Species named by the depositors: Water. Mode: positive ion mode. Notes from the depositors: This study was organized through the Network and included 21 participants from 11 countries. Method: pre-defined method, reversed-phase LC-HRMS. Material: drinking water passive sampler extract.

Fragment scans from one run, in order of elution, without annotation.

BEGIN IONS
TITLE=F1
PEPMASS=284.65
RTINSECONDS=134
56.049 3
74.059 6
86.058 8
88.037 5
114.054 12
132.064 100
160.059 69
END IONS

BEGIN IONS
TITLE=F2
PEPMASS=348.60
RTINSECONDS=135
204.017 20
204.025 20
207.040 19
207.044 18
225.056 30
269.042 23
269.047 20
279.051 25
279.056 30
281.036 26
323.060 37
323.067 55
326.965 19
327.066 28
327.076 41
327.081 36
327.089 21
327.966 22
331.039 22
331.046 34
331.051 53
331.062 47
332.053 20
337.058 100
337.063 68
337.071 37
338.056 24
339.043 19
END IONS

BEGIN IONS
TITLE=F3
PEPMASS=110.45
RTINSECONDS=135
56.049 6
58.064 100
59.071 24
65.036 3
85.073 3
END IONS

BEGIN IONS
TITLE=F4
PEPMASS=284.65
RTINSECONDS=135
56.049 3
60.044 3
74.059 5
86.058 8
88.037 6
102.052 3
114.054 11
132.064 100
160.059 69
END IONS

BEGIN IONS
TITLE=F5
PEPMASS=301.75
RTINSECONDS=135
56.045 5
56.048 10
60.042 4
60.044 6
74.061 9
75.061 4
86.057 12
86.061 9
87.059 4
87.062 5
88.036 9
88.039 8
102.050 7
114.052 16
114.057 11
115.057 8
132.064 100
133.066 33
133.069 31
134.062 4
134.066 4
134.069 5
134.072 4
160.058 56
161.061 31
161.064 31
162.060 5
162.064 5
END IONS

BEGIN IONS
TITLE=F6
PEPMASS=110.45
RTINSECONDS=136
56.047 5
56.049 7
56.051 4
58.064 100
59.072 26
70.064 3
85.073 4
END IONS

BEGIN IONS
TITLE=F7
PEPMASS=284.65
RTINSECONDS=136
56.049 3
60.043 3
74.058 6
86.058 12
88.037 6
102.053 4
114.054 12
132.064 100
160.059 78
END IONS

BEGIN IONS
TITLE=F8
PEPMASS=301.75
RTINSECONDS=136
56.048 8
60.043 7
74.058 9
74.061 6
86.057 13
87.060 6
88.035 6
88.037 7
88.041 4
102.053 6
114.052 16
114.060 3
115.053 5
115.057 8
115.062 3
132.064 100
133.066 33
133.073 14
134.066 4
134.070 4
160.058 55
161.061 33
161.072 5
162.064 6
294.104 3
END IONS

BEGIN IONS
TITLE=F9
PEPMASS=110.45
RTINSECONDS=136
56.049 5
58.064 100
59.071 27
85.074 4
END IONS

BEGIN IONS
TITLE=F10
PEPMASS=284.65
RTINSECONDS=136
56.049 3
60.044 4
74.059 7
86.060 11
88.037 5
102.053 3
114.054 12
132.064 100
133.066 3
160.059 64
END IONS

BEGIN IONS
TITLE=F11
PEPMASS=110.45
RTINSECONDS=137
56.048 6
58.064 100
59.073 27
85.074 3
END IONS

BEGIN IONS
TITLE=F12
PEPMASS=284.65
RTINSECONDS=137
56.048 4
60.044 3
74.059 8
86.059 10
88.037 6
102.053 4
114.054 14
132.064 100
133.065 3
160.059 68
END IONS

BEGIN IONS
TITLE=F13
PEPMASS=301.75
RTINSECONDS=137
56.047 9
56.049 10
60.043 9
60.045 8
74.059 12
86.059 22
87.059 4
87.062 8
88.035 5
88.040 9
102.052 6
102.055 6
104.067 4
114.052 24
115.053 6
115.058 10
132.064 100
133.068 38
134.069 5
134.074 5
160.058 62
161.061 29
162.060 4
162.065 5
294.104 3
299.102 3
END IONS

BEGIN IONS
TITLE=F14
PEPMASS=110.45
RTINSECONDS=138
56.048 6
56.051 4
58.064 100
59.072 28
85.073 7
END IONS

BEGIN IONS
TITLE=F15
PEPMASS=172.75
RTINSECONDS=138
55.052 7
56.049 100
57.050 4
58.063 8
60.044 5
70.064 35
70.066 19
74.058 10
83.059 6
86.059 8
86.061 8
88.036 5
88.039 5
88.074 9
88.077 4
97.074 9
97.080 4
102.053 28
110.070 4
114.054 5
118.084 14
129.068 4
132.064 11
132.098 8
132.101 8
142.071 5
150.108 5
150.112 7
END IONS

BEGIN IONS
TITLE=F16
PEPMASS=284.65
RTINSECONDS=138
56.048 4
74.059 6
86.059 10
88.039 6
102.052 3
114.052 13
132.064 100
160.059 59
END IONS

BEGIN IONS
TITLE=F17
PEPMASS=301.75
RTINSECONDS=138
56.047 7
56.049 12
56.051 9
60.043 16
74.059 16
86.057 23
86.064 8
87.062 5
88.038 14
88.039 14
102.050 6
102.055 6
114.052 27
114.057 11
115.053 11
115.056 7
115.059 9
132.064 100
133.065 32
133.068 37
134.069 6
134.072 4
160.058 58
161.061 38
162.060 5
162.065 6
294.100 7
294.107 5
END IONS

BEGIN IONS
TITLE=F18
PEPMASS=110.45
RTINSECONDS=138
56.049 4
58.064 100
59.071 21
59.073 22
68.048 3
85.073 5
85.077 5
END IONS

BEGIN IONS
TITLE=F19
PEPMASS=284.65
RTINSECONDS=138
60.043 5
74.059 7
86.059 12
88.039 6
102.053 4
114.054 14
132.064 100
133.066 3
160.058 64
161.063 3
END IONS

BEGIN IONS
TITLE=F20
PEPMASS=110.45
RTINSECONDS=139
56.048 3
58.064 100
59.072 26
68.049 4
85.074 9
85.077 7
END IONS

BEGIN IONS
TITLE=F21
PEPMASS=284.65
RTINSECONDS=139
56.048 4
60.043 3
74.059 7
86.058 12
88.037 6
102.052 4
102.055 3
114.052 12
132.064 100
133.068 4
160.059 60
END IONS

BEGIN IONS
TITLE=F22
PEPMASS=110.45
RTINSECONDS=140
56.048 4
58.064 100
59.071 26
68.048 6
70.065 3
85.073 15
85.075 18
END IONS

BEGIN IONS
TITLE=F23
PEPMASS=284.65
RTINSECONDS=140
56.048 4
60.044 3
74.058 6
86.058 11
88.036 5
88.039 5
102.050 3
102.055 5
114.052 15
132.064 100
133.065 4
160.059 62
161.061 4
END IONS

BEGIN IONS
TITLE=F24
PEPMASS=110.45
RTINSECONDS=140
56.048 4
58.064 100
59.071 27
68.047 8
68.049 8
70.062 3
85.075 21
END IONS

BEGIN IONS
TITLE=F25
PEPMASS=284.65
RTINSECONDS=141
56.049 4
60.043 5
74.058 7
86.058 15
88.036 5
88.039 5
102.053 4
114.052 14
132.064 100
133.064 3
133.068 3
160.059 58
END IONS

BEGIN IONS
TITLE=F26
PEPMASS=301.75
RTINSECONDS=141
56.046 17
56.049 12
60.044 8
74.055 12
74.059 17
74.061 9
86.053 8
86.057 19
86.062 12
87.061 7
88.039 12
102.049 8
102.053 10
102.056 7
114.049 12
114.052 17
114.055 29
114.058 13
115.053 11
115.056 17
132.064 100
133.068 43
134.065 8
160.058 60
161.059 27
161.063 33
161.066 24
299.111 7
END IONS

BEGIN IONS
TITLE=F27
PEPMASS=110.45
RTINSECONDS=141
56.049 5
58.064 100
59.072 30
68.048 9
70.062 3
85.074 20
END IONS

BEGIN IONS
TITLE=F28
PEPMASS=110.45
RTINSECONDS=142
56.048 5
57.044 4
58.064 100
59.071 27
68.049 7
70.064 4
85.074 12
END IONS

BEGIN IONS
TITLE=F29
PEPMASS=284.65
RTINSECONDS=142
56.048 6
60.044 7
74.058 6
86.058 11
88.039 8
102.053 6
104.068 3
114.051 16
132.064 100
133.068 5
160.057 59
161.061 3
END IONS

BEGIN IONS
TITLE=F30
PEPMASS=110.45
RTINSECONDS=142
56.049 3
57.044 8
58.064 100
59.071 26
68.048 4
70.064 4
71.059 5
85.071 4
85.075 8
END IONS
